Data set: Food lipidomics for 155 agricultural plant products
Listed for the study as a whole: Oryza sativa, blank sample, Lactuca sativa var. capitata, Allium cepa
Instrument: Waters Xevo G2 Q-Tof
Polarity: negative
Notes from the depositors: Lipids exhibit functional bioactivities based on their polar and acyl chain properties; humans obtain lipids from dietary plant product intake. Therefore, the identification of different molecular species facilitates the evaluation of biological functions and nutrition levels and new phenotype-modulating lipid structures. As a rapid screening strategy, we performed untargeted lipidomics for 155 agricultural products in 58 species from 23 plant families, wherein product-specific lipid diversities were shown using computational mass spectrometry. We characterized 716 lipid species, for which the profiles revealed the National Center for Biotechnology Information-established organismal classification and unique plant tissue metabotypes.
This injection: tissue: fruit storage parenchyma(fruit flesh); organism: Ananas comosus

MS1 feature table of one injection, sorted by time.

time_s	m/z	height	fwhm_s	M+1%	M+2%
836	180.923	3.8e2	2	-	-
836	257.825	2.8e2	3	-	-
836	107.025	2.6e2	2	-	-
836	174.958	2.0e2	2	-	-
837	170.882	2.0e2	2	-	-
837	199.805	2.0e2	2	-	-
837	341.056	2.6e2	1	-	-
837	106.038	3.2e2	3	-	-
837	210.947	6.5e2	2	-	-
838	320.712	4.8e2	3	-	-
838	162.843	4.7e2	3	-	-
838	162.838	5.1e2	6	-	-
839	144.880	3.3e2	2	-	-
839	324.716	2.7e2	6	-	-
839	261.893	2.6e2	3	-	-
839	124.053	2.3e2	2	-	-
839	132.865	6.6e2	3	-	-
839	136.867	5.7e2	2	-	-
840	257.820	2.9e2	5	-	-
840	115.001	3.2e2	2	-	-
840	278.740	3.0e2	5	-	-
841	199.805	2.0e2	2	-	-
841	160.841	2.4e2	3	-	-
841	173.043	2.1e2	3	-	-
841	221.844	5.5e2	5	-	-
841	148.055	4.0e2	2	-	-
841	206.975	1.9e2	1	-	-
842	107.024	2.8e2	2	-	-
842	191.024	2.1e2	4	-	-
842	174.958	3.0e2	1	-	-
842	182.916	4.2e2	1	-	-
842	144.885	2.9e2	4	-	-
842	142.883	2.1e2	4	-	-
842	160.845	4.7e2	2	-	-
842	255.826	4.5e2	2	-	-
843	261.892	3.9e2	2	-	-
843	206.969	3.6e2	1	-	-
843	178.978	3.1e2	4	-	-
843	162.839	5.1e2	1	-	-
843	182.926	4.1e2	1	-	-
843	255.821	6.3e2	2	-	-
843	107.026	2.6e2	2	-	-
843	278.739	2.1e2	2	-	-
844	141.868	4.6e2	1	-	-
844	134.038	2.9e2	3	-	-
844	191.018	3.7e2	3	-	-
844	199.803	2.9e2	2	-	-
844	187.865	4.1e2	2	-	-
845	221.841	6.0e2	2	-	-
845	324.715	4.1e2	1	-	-
845	124.050	2.8e2	2	-	-
845	256.955	3.0e2	1	-	-
845	189.859	2.8e2	4	-	-
846	257.818	3.0e2	2	-	-
846	133.015	6.0e2	2	-	-
846	295.048	2.4e2	1	-	-
846	341.053	2.0e2	1	-	-
846	261.892	2.0e2	2	-	-
847	191.021	3.6e2	3	-	-
847	144.880	3.0e2	8	-	-
847	106.041	1.9e2	4	-	-
848	322.711	5.1e2	2	-	-
848	187.862	3.1e2	3	-	-
848	255.823	3.4e2	2	-	-
848	178.977	2.8e2	1	-	-
848	324.715	2.7e2	3	-	-
849	123.060	2.9e2	2	-	-
849	261.885	2.6e2	2	-	-
849	134.041	2.2e2	2	-	-
849	180.925	4.5e2	1	-	-
849	341.046	3.3e2	4	-	-
849	142.040	1.9e2	3	-	-
850	257.821	4.8e2	3	-	-
850	162.838	4.0e2	3	-	-
850	122.036	2.5e2	2	-	-
850	206.973	2.4e2	2	-	-
850	223.842	2.2e2	2	-	-
850	100.932	3.2e2	2	-	-
850	182.924	2.5e2	3	-	-
851	142.878	3.8e2	2	-	-
851	141.873	2.5e2	3	-	-
851	136.048	2.5e2	2	-	-
851	191.019	3.5e2	3	-	-
852	255.828	1.9e2	3	-	-
852	141.865	3.0e2	1	-	-
852	320.717	4.7e2	5	-	-
853	125.876	2.7e2	2	-	-
854	137.007	3.4e2	2	-	-
854	162.839	4.0e2	5	-	-
854	257.814	5.2e2	2	-	-
854	206.971	2.3e2	2	-	-
854	322.716	6.6e2	7	-	-
854	324.720	3.8e2	3	-	-
855	197.809	7.0e2	4	-	-
855	100.932	2.2e2	2	-	-
855	199.804	5.5e2	2	-	-
855	160.843	5.3e2	2	-	-
855	261.892	2.5e2	2	-	-
856	187.862	2.8e2	3	-	-
856	148.052	2.4e2	5	-	-
857	136.862	2.5e2	2	-	-
857	132.869	4.4e2	5	-	-
857	195.812	6.5e2	4	-	-
857	144.884	2.4e2	5	-	-
858	263.892	2.8e2	4	-	-
858	182.918	2.1e2	3	-	-
858	109.040	6.1e2	13	-	-
858	210.948	4.6e2	4	-	-
859	320.715	3.7e2	3	-	-
859	199.809	2.8e2	2	-	-
859	106.041	2.4e2	2	-	-
859	146.036	2.0e2	2	-	-
859	142.882	4.6e2	3	-	-
859	191.017	3.1e2	3	-	-
859	324.715	2.6e2	4	-	-
859	299.001	2.0e2	4	-	-
859	115.001	2.0e2	2	-	-
859	134.036	2.0e2	5	-	-
859	320.721	6.8e2	3	-	-
859	109.045	3.7e2	2	-	-
859	169.875	2.4e2	5	-	-
860	187.862	4.8e2	6	-	-
860	141.871	2.3e2	2	-	-
860	144.874	2.0e2	2	-	-
860	210.953	3.6e2	3	-	-
861	100.933	3.0e2	3	-	-
861	144.881	4.2e2	1	-	-
861	255.822	3.1e2	4	-	-
862	276.738	2.2e2	2	-	-
862	160.843	3.8e2	5	-	-
863	210.949	4.7e2	5	-	-
863	132.872	3.3e2	3	-	-
863	255.828	2.6e2	2	-	-
863	136.051	2.5e2	3	-	-
863	146.941	2.6e2	2	-	-
863	320.710	5.2e2	2	-	-
864	134.866	4.8e2	5	-	-
864	123.056	6.6e2	1	-	-
865	141.867	1.9e2	2	-	-
865	199.801	4.5e2	3	-	-
865	141.020	2.0e2	2	-	-
865	127.869	3.1e2	1	-	-
865	297.869	2.0e2	5	-	-
866	195.813	5.1e2	1	-	-
866	134.038	1.9e2	1	-	-
866	125.875	2.2e2	2	-	-
866	120.055	2.3e2	3	-	-
866	137.010	2.1e2	2	-	-
866	133.015	3.9e2	3	-	-
867	143.866	1.9e2	3	-	-
867	109.041	6.9e2	2	-	-
867	195.810	5.6e2	3	-	-
867	168.891	4.0e2	2	-	-
867	160.842	4.0e2	2	-	-
867	206.975	3.1e2	4	-	-
867	119.027	2.2e2	3	-	-
868	136.862	3.3e2	3	-	-
868	189.865	2.0e2	2	-	-
869	141.870	2.9e2	1	-	-
869	134.864	5.0e2	1	-	-
